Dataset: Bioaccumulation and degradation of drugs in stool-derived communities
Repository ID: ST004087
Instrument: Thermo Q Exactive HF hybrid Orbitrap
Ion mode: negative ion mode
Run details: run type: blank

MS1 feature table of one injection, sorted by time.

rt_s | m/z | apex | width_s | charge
134 | 288.7119 | 1.3e5 | 2 | -
134 | 152.8830 | 1.2e5 | 2 | -
134 | 298.7406 | 1.2e5 | 3 | -
134 | 72.9421 | 1.1e5 | 2 | -
134 | 150.8859 | 1.0e5 | 2 | -
134 | 225.0257 | 1.0e5 | 2 | -
134 | 218.8004 | 9.4e4 | 2 | -
134 | 130.9566 | 9.3e4 | 14 | -
134 | 213.8794 | 9.0e4 | 4 | -
134 | 162.2564 | 7.4e4 | 2 | -
134 | 64.4544 | 7.3e4 | 2 | -
134 | 225.0612 | 6.8e4 | 6 | -
134 | 286.7150 | 6.7e4 | 2 | -
134 | 64.4553 | 6.6e4 | 2 | -
134 | 161.4158 | 6.6e4 | 3 | -
134 | 132.9455 | 6.2e4 | 2 | -
134 | 211.8736 | 5.8e4 | 3 | -
134 | 285.0003 | 5.6e4 | 5 | -
134 | 150.0012 | 5.4e4 | 6 | -
134 | 163.4237 | 5.3e4 | 2 | -
134 | 134.8939 | 4.0e4 | 2 | -
134 | 143.0343 | 3.6e4 | 16 | -
134 | 181.8369 | 1.9e5 | 2 | -
134 | 348.6677 | 1.3e5 | 2 | -
134 | 153.8679 | 9.8e4 | 2 | -
134 | 228.0697 | 8.3e4 | 5 | -
134 | 301.8631 | 7.8e4 | 2 | -
134 | 63.9561 | 7.1e4 | 2 | -
134 | 63.9551 | 7.1e4 | 2 | -
134 | 160.2700 | 6.3e4 | 3 | -
134 | 316.8329 | 5.7e4 | 4 | -
134 | 164.8745 | 2.0e5 | 4 | -
134 | 265.8509 | 2.0e5 | 4 | -
134 | 119.9461 | 1.7e5 | 4 | -
134 | 261.8924 | 1.7e5 | 3 | -
134 | 308.7695 | 1.3e5 | 4 | -
134 | 306.7725 | 1.3e5 | 4 | -
134 | 137.0237 | 1.0e5 | 55 | -
134 | 222.8421 | 9.6e4 | 4 | -
134 | 192.0660 | 7.3e4 | 6 | -
134 | 96.0082 | 5.1e4 | 15 | -
135 | 366.7835 | 1.4e5 | 5 | -
135 | 296.7436 | 1.0e5 | 3 | -
135 | 242.8521 | 8.2e4 | 2 | -
135 | 114.0552 | 7.2e4 | 7 | -
135 | 316.8010 | 6.4e4 | 5 | -
135 | 183.8478 | 5.1e4 | 4 | -
135 | 136.8938 | 5.0e4 | 9 | -
135 | 124.8849 | 4.9e4 | 13 | -
135 | 239.8515 | 4.9e4 | 3 | -
135 | 148.0431 | 2.5e5 | 37 | -
135 | 214.8796 | 2.3e5 | 3 | -
135 | 168.8749 | 1.4e5 | 3 | -
135 | 174.8643 | 1.2e5 | 10 | -
135 | 222.8496 | 1.0e5 | 5 | -
135 | 320.7779 | 1.0e5 | 2 | -
135 | 319.8270 | 9.9e4 | 4 | -
135 | 368.7807 | 7.9e4 | 5 | -
135 | 322.7750 | 7.5e4 | 5 | -
135 | 145.8614 | 5.9e4 | 2 | -
135 | 184.8761 | 5.6e4 | 7 | -
136 | 230.8819 | 1.7e5 | 8 | -
136 | 248.8871 | 1.5e5 | 4 | -
136 | 160.8814 | 1.2e5 | 2 | -
136 | 220.8530 | 1.2e5 | 11 | -
136 | 265.8773 | 1.1e5 | 2 | -
136 | 130.8743 | 9.8e4 | 12 | -
136 | 216.8766 | 8.3e4 | 2 | -
136 | 250.8841 | 8.1e4 | 2 | -
136 | 232.8786 | 6.9e4 | 7 | -
136 | 375.8445 | 6.8e4 | 3 | -
136 | 189.8089 | 4.2e4 | 2 | -
136 | 377.8132 | 3.8e4 | 2 | -
136 | 398.7946 | 1.1e5 | 3 | -
136 | 112.9799 | 7.6e4 | 2 | -
136 | 316.8745 | 6.7e4 | 2 | -
136 | 291.0074 | 4.5e4 | 8 | -
136 | 135.0099 | 4.4e4 | 5 | -
136 | 89.0043 | 4.2e4 | 4 | -
136 | 175.9807 | 3.8e4 | 5 | -
136 | 351.0088 | 3.7e4 | 3 | -
136 | 77.0035 | 3.4e4 | 6 | -
136 | 136.0396 | 3.3e4 | 9 | -
136 | 74.0238 | 3.0e4 | 6 | -
136 | 194.0818 | 2.6e4 | 8 | -
136 | 130.9918 | 5.3e4 | 4 | -
136 | 259.0012 | 4.7e4 | 7 | -
136 | 241.9105 | 4.6e4 | 3 | -
136 | 315.0275 | 3.3e4 | 15 | -
136 | 333.0181 | 3.3e4 | 4 | -
136 | 68.9843 | 3.2e4 | 16 | -
136 | 224.9084 | 2.6e4 | 9 | -
136 | 119.0162 | 2.3e4 | 3 | -
136 | 124.9542 | 2.1e4 | 4 | -
137 | 197.9628 | 1.1e5 | 6 | -
137 | 208.9731 | 4.5e4 | 6 | -
137 | 331.0221 | 3.3e4 | 4 | -
137 | 304.1020 | 2.7e4 | 2 | -
137 | 313.0314 | 2.6e4 | 4 | -
137 | 333.9869 | 1.6e5 | 2 | -
137 | 187.9413 | 1.6e5 | 4 | -
137 | 517.1604 | 1.4e5 | 2 | -
137 | 422.0318 | 1.4e5 | 2 | -
137 | 207.1074 | 1.1e5 | 2 | -
137 | 549.9576 | 1.1e5 | 2 | -
137 | 335.9839 | 8.9e4 | 2 | -
137 | 412.0029 | 7.4e4 | 2 | -
137 | 266.0728 | 6.2e4 | 2 | -
137 | 273.0169 | 6.1e4 | 10 | -
137 | 226.9947 | 4.7e4 | 4 | -
137 | 190.9746 | 4.7e4 | 6 | -
137 | 308.0386 | 4.3e4 | 2 | -
137 | 539.9286 | 3.8e4 | 2 | -
137 | 229.9370 | 3.6e4 | 4 | -
137 | 371.0345 | 3.1e4 | 2 | -
137 | 283.0213 | 3.0e4 | 4 | -
137 | 146.9689 | 2.6e4 | 5 | -
137 | 171.0068 | 2.3e4 | 2 | -
137 | 235.0198 | 2.3e4 | 2 | -
137 | 369.0357 | 2.3e4 | 2 | -
138 | 292.0757 | 1.2e5 | 2 | -
138 | 353.0376 | 9.4e4 | 2 | -
138 | 226.9783 | 8.1e4 | 3 | -
138 | 352.0492 | 5.9e4 | 2 | -
138 | 499.9746 | 5.6e4 | 2 | -
138 | 438.0055 | 4.4e4 | 2 | -
138 | 337.0294 | 3.8e4 | 7 | -
138 | 319.0386 | 3.0e4 | 6 | -
138 | 310.0018 | 2.7e4 | 2 | -
138 | 235.9533 | 2.6e4 | 2 | -
138 | 157.0248 | 2.4e4 | 3 | -
138 | 123.0192 | 2.2e4 | 5 | -
138 | 286.9964 | 2.2e4 | 4 | -
138 | 135.9702 | 1.2e5 | 15 | -
138 | 191.0133 | 5.1e4 | 5 | -
138 | 223.0196 | 5.0e4 | 6 | -
138 | 301.0117 | 3.5e4 | 7 | -
138 | 224.9989 | 2.8e4 | 6 | -
138 | 146.9867 | 2.4e4 | 4 | -
138 | 157.0501 | 2.4e4 | 6 | -
138 | 255.0261 | 4.4e4 | 5 | -
138 | 141.0160 | 2.4e4 | 2 | -
138 | 219.0083 | 2.4e4 | 4 | -
139 | 248.9603 | 4.0e4 | 5 | -
139 | 224.8465 | 2.8e4 | 2 | -
139 | 287.0326 | 2.5e4 | 6 | -
139 | 247.0016 | 2.1e4 | 5 | -
139 | 160.8043 | 9.0e4 | 3 | -
139 | 424.7974 | 8.8e4 | 8 | -
139 | 119.0534 | 2.8e4 | 7 | -
139 | 254.9899 | 2.3e4 | 5 | -
139 | 276.0176 | 8.0e4 | 7 | -
139 | 414.7684 | 5.2e4 | 7 | -
139 | 159.0657 | 3.4e4 | 5 | -
139 | 488.8077 | 2.8e4 | 8 | -
139 | 126.9044 | 2.3e4 | 2 | -
139 | 126.0301 | 2.1e4 | 3 | -
140 | 308.8638 | 3.6e4 | 9 | -
140 | 174.8283 | 2.5e4 | 6 | -
140 | 170.9868 | 2.2e4 | 4 | -
140 | 400.7919 | 4.6e4 | 10 | -
140 | 168.8864 | 2.9e4 | 5 | -
140 | 92.9191 | 1.3e5 | 12 | -
140 | 207.9308 | 4.3e4 | 9 | -
140 | 215.0094 | 3.8e4 | 8 | -
141 | 199.8864 | 8.2e4 | 5 | -
141 | 239.0663 | 7.1e4 | 2 | -
141 | 249.0954 | 6.6e4 | 2 | -
141 | 328.8271 | 5.0e4 | 7 | -
141 | 160.8502 | 3.6e4 | 3 | -
141 | 406.8278 | 3.5e4 | 9 | -
141 | 112.9914 | 2.9e4 | 5 | -
141 | 145.9300 | 2.3e4 | 7 | -
141 | 219.8451 | 2.1e4 | 4 | -
141 | 334.8636 | 5.7e4 | 7 | -
141 | 220.9876 | 5.2e4 | 12 | -
141 | 94.9162 | 4.9e4 | 9 | -
141 | 162.7989 | 4.4e4 | 5 | -
141 | 472.7606 | 3.0e4 | 6 | -
141 | 189.9064 | 2.2e4 | 4 | -
141 | 139.8721 | 2.1e4 | 5 | -
142 | 197.8894 | 2.1e5 | 10 | -
142 | 113.0072 | 1.9e5 | 3 | -
142 | 366.7837 | 7.7e4 | 6 | -
142 | 390.8374 | 6.7e4 | 7 | -
142 | 476.7375 | 5.8e4 | 5 | -
142 | 554.7535 | 5.0e4 | 8 | -
142 | 492.7324 | 4.5e4 | 4 | -
142 | 375.8156 | 4.1e4 | 8 | -
142 | 233.9704 | 3.4e4 | 8 | -
142 | 478.7352 | 3.3e4 | 5 | -
142 | 318.7978 | 3.0e4 | 2 | -
142 | 185.0815 | 2.9e4 | 4 | -
142 | 326.8619 | 2.6e4 | 5 | -
142 | 354.8430 | 2.5e4 | 2 | -
142 | 576.6622 | 2.5e4 | 4 | -
142 | 138.9061 | 2.1e5 | 8 | -
142 | 384.8462 | 2.0e5 | 7 | -
142 | 486.7665 | 2.0e5 | 6 | 1
142 | 326.8302 | 1.3e5 | 7 | -
142 | 385.8449 | 1.1e5 | 8 | -
142 | 502.7614 | 9.9e4 | 5 | -
142 | 338.8404 | 8.7e4 | 7 | -
142 | 374.8170 | 6.4e4 | 7 | -
142 | 153.8993 | 5.2e4 | 9 | -
142 | 484.7705 | 4.1e4 | 7 | -
142 | 403.8313 | 3.8e4 | 6 | -
142 | 586.6907 | 3.7e4 | 6 | -
142 | 454.8287 | 3.7e4 | 10 | -
142 | 364.8721 | 3.5e4 | 9 | -
142 | 348.8175 | 3.5e4 | 9 | -
142 | 148.9420 | 2.8e4 | 7 | -
142 | 105.9350 | 2.7e4 | 6 | -
142 | 462.8051 | 2.6e4 | 4 | -
142 | 389.8420 | 2.5e4 | 5 | -
142 | 150.9150 | 2.4e4 | 3 | -
142 | 339.0085 | 2.4e4 | 5 | -
142 | 130.0896 | 2.3e4 | 4 | -
142 | 632.6967 | 2.3e4 | 3 | -
142 | 96.7101 | 2.2e4 | 4 | -
142 | 112.9633 | 1.8e5 | 4 | -
142 | 87.9244 | 1.1e5 | 9 | -
142 | 138.9868 | 4.7e4 | 13 | -
142 | 335.8620 | 3.8e4 | 8 | -
142 | 394.8173 | 2.8e4 | 6 | -
142 | 410.7821 | 2.5e4 | 4 | -
143 | 190.8785 | 8.5e4 | 4 | -
143 | 307.8561 | 6.8e4 | 7 | -
143 | 482.7896 | 6.6e4 | 5 | -
143 | 387.8697 | 3.6e4 | 9 | -
143 | 188.9838 | 2.1e4 | 2 | -
143 | 191.9318 | 1.4e5 | 11 | -
143 | 338.8592 | 6.7e4 | 9 | -
143 | 163.9282 | 5.5e4 | 10 | -
143 | 192.9325 | 5.4e4 | 12 | -
143 | 190.9361 | 4.0e4 | 3 | -
143 | 389.8103 | 3.9e4 | 6 | -
143 | 274.8800 | 2.8e4 | 4 | -
143 | 474.7600 | 2.7e4 | 5 | -
143 | 397.0632 | 2.6e4 | 2 | -
143 | 112.9619 | 2.0e5 | 5 | -
143 | 358.8465 | 1.5e5 | 6 | -
143 | 518.7378 | 4.8e4 | 5 | -
143 | 328.8115 | 4.1e4 | 7 | -
143 | 385.8331 | 3.4e4 | 6 | -
143 | 337.8611 | 3.4e4 | 7 | -
143 | 240.1036 | 3.0e4 | 2 | -
143 | 325.1843 | 2.9e4 | 12 | -
143 | 339.1997 | 2.2e4 | 4 | -
143 | 200.9981 | 2.2e4 | 4 | -
144 | 144.9426 | 2.1e5 | 9 | -
144 | 408.7846 | 5.1e4 | 7 | -
144 | 342.8348 | 4.8e4 | 7 | -
144 | 184.0069 | 3.0e4 | 9 | -
144 | 262.0020 | 2.7e4 | 8 | -
144 | 205.0089 | 2.2e4 | 5 | -
144 | 196.8940 | 1.4e5 | 11 | -
144 | 191.9279 | 7.1e4 | 7 | -
144 | 103.9194 | 4.8e4 | 14 | -
144 | 68.0132 | 2.6e4 | 3 | -
144 | 467.7874 | 2.4e4 | 5 | -
144 | 381.8390 | 2.3e4 | 4 | -
144 | 418.8134 | 1.7e5 | 5 | -
144 | 207.9183 | 1.6e5 | 12 | -
144 | 404.8463 | 5.2e4 | 12 | -
144 | 484.7896 | 4.5e4 | 9 | -
144 | 134.9137 | 4.1e4 | 10 | -
144 | 187.9284 | 3.3e4 | 8 | -
144 | 287.0325 | 3.1e4 | 4 | -
145 | 147.9384 | 7.3e4 | 8 | -
145 | 342.8243 | 5.8e4 | 5 | -
145 | 417.8050 | 3.4e4 | 7 | -
145 | 159.0850 | 2.7e4 | 4 | -
145 | 234.1578 | 2.5e4 | 3 | -
145 | 123.0192 | 2.4e4 | 3 | -
145 | 236.9991 | 2.1e4 | 5 | -
145 | 367.8629 | 9.9e4 | 6 | -
145 | 349.8672 | 9.6e4 | 8 | -
145 | 188.9123 | 5.5e4 | 9 | -
145 | 264.8509 | 4.0e4 | 5 | -
145 | 311.1689 | 3.9e4 | 5 | -
145 | 342.8358 | 3.1e4 | 4 | -
145 | 270.8875 | 3.0e4 | 3 | -
145 | 178.8835 | 2.9e4 | 7 | -
145 | 332.8492 | 2.7e4 | 3 | -
145 | 416.8180 | 2.7e4 | 4 | -
146 | 385.8737 | 1.9e5 | 14 | -
146 | 262.8539 | 9.7e4 | 7 | -
146 | 340.8702 | 5.8e4 | 7 | -
146 | 242.9068 | 5.0e4 | 11 | -
146 | 159.0293 | 4.7e4 | 3 | -
146 | 234.9208 | 4.4e4 | 8 | -
146 | 277.1843 | 3.8e4 | 13 | -
146 | 242.8999 | 2.8e4 | 10 | -
146 | 232.9246 | 2.1e5 | 8 | -
146 | 288.9470 | 1.3e5 | 3 | -
146 | 122.9747 | 6.0e4 | 15 | -
146 | 122.9891 | 5.6e4 | 5 | -
146 | 237.9493 | 4.8e4 | 4 | -
146 | 220.9596 | 4.4e4 | 8 | -
146 | 204.9926 | 3.6e4 | 7 | -
146 | 141.0161 | 2.4e4 | 2 | -
146 | 160.8052 | 2.2e4 | 3 | -
146 | 283.0211 | 2.1e4 | 6 | -
146 | 413.1205 | 2.5e5 | 2 | -
146 | 235.9535 | 2.3e5 | 3 | -
146 | 136.8624 | 2.1e5 | 14 | -
146 | 281.9668 | 1.6e5 | 2 | -
146 | 94.9797 | 1.5e5 | 16 | -
146 | 283.9638 | 1.4e5 | 2 | -
146 | 174.9556 | 1.1e5 | 14 | -
146 | 173.9569 | 9.9e4 | 8 | -
146 | 154.9467 | 9.8e4 | 8 | -
146 | 209.9339 | 8.3e4 | 3 | -
146 | 112.9891 | 8.2e4 | 15 | -
146 | 103.0028 | 7.7e4 | 6 | -
146 | 252.9942 | 7.7e4 | 6 | -
146 | 278.9302 | 7.4e4 | 9 | -
146 | 215.0326 | 7.1e4 | 5 | -
146 | 286.9120 | 7.0e4 | 3 | -
146 | 290.9428 | 6.1e4 | 6 | -
146 | 92.9949 | 6.0e4 | 14 | -
146 | 256.0187 | 6.0e4 | 2 | -
146 | 137.9859 | 5.5e4 | 12 | -
146 | 98.9060 | 5.0e4 | 10 | -
146 | 211.9308 | 4.9e4 | 4 | -
146 | 515.9426 | 4.8e4 | 2 | -
146 | 497.9372 | 4.3e4 | 2 | -
146 | 149.0069 | 4.2e4 | 7 | -
146 | 287.9506 | 3.8e4 | 2 | -
146 | 125.0048 | 3.5e4 | 4 | -
146 | 212.9272 | 3.4e4 | 5 | -
146 | 176.9489 | 3.2e4 | 5 | -
146 | 387.0263 | 2.7e4 | 3 | -
146 | 147.0293 | 2.7e4 | 3 | -
146 | 229.0127 | 2.5e4 | 4 | -
146 | 319.0390 | 2.4e4 | 2 | -
146 | 269.0057 | 2.3e4 | 6 | -
147 | 224.0813 | 2.5e5 | 2 | -
147 | 301.0183 | 1.5e5 | 2 | -
147 | 300.0290 | 1.5e5 | 2 | -
147 | 191.0193 | 1.4e5 | 6 | -
147 | 123.9012 | 1.3e5 | 9 | -
147 | 210.9688 | 1.1e5 | 5 | -
147 | 88.9871 | 9.9e4 | 7 | -
147 | 447.9549 | 7.4e4 | 2 | -
147 | 125.8992 | 5.5e4 | 5 | -
147 | 437.9995 | 5.4e4 | 2 | -
147 | 306.0200 | 5.2e4 | 3 | -
147 | 353.9960 | 5.2e4 | 2 | -
147 | 168.9804 | 5.0e4 | 15 | -
147 | 248.9218 | 4.8e4 | 3 | -
147 | 362.8757 | 4.3e4 | 10 | -
147 | 323.0138 | 4.2e4 | 12 | -
147 | 188.9976 | 3.7e4 | 7 | -
147 | 78.9581 | 3.6e4 | 8 | -
147 | 104.9985 | 2.8e4 | 4 | -
147 | 217.0294 | 2.8e4 | 4 | -
147 | 319.0025 | 2.6e4 | 6 | -
147 | 196.9939 | 2.3e4 | 4 | -
147 | 321.0182 | 2.1e4 | 6 | -
147 | 188.9411 | 1.8e5 | 3 | 1
147 | 289.8856 | 1.7e5 | 8 | -
147 | 339.8384 | 1.7e5 | 3 | -
147 | 267.0100 | 1.3e5 | 4 | -
147 | 185.9469 | 1.1e5 | 3 | -
147 | 157.9306 | 1.0e5 | 3 | -
147 | 142.9434 | 5.9e4 | 3 | -
147 | 142.9781 | 5.5e4 | 8 | -
147 | 239.0150 | 4.3e4 | 8 | -
147 | 205.0290 | 3.5e4 | 5 | -
147 | 212.9647 | 3.5e4 | 6 | -
147 | 132.0295 | 2.9e4 | 5 | -
147 | 149.0240 | 2.5e4 | 5 | -
148 | 112.9629 | 2.5e5 | 7 | -
148 | 142.9810 | 2.3e5 | 9 | -
148 | 235.0035 | 1.5e5 | 4 | -
148 | 186.9334 | 1.4e5 | 3 | -
148 | 265.8511 | 1.3e5 | 3 | -
148 | 249.0192 | 1.2e5 | 4 | -
148 | 129.0378 | 1.1e5 | 8 | -
148 | 217.0128 | 1.0e5 | 5 | -
148 | 240.8707 | 8.4e4 | 6 | -
148 | 229.8741 | 7.5e4 | 4 | -
148 | 143.9513 | 6.0e4 | 3 | -
148 | 250.9985 | 5.8e4 | 3 | -
148 | 221.9026 | 5.1e4 | 4 | -
148 | 281.0253 | 5.0e4 | 5 | -
148 | 165.0187 | 4.8e4 | 9 | -
148 | 249.9422 | 4.8e4 | 4 | -
148 | 235.9084 | 4.5e4 | 7 | -
148 | 331.9324 | 4.3e4 | 8 | -
148 | 159.0657 | 4.2e4 | 29 | -
148 | 347.8325 | 4.1e4 | 2 | -
148 | 118.0218 | 3.6e4 | 26 | -
148 | 143.0343 | 3.4e4 | 15 | -
148 | 349.8297 | 3.2e4 | 3 | -
148 | 331.0224 | 3.2e4 | 6 | -
148 | 152.9963 | 3.1e4 | 12 | -
148 | 309.8919 | 3.1e4 | 11 | -
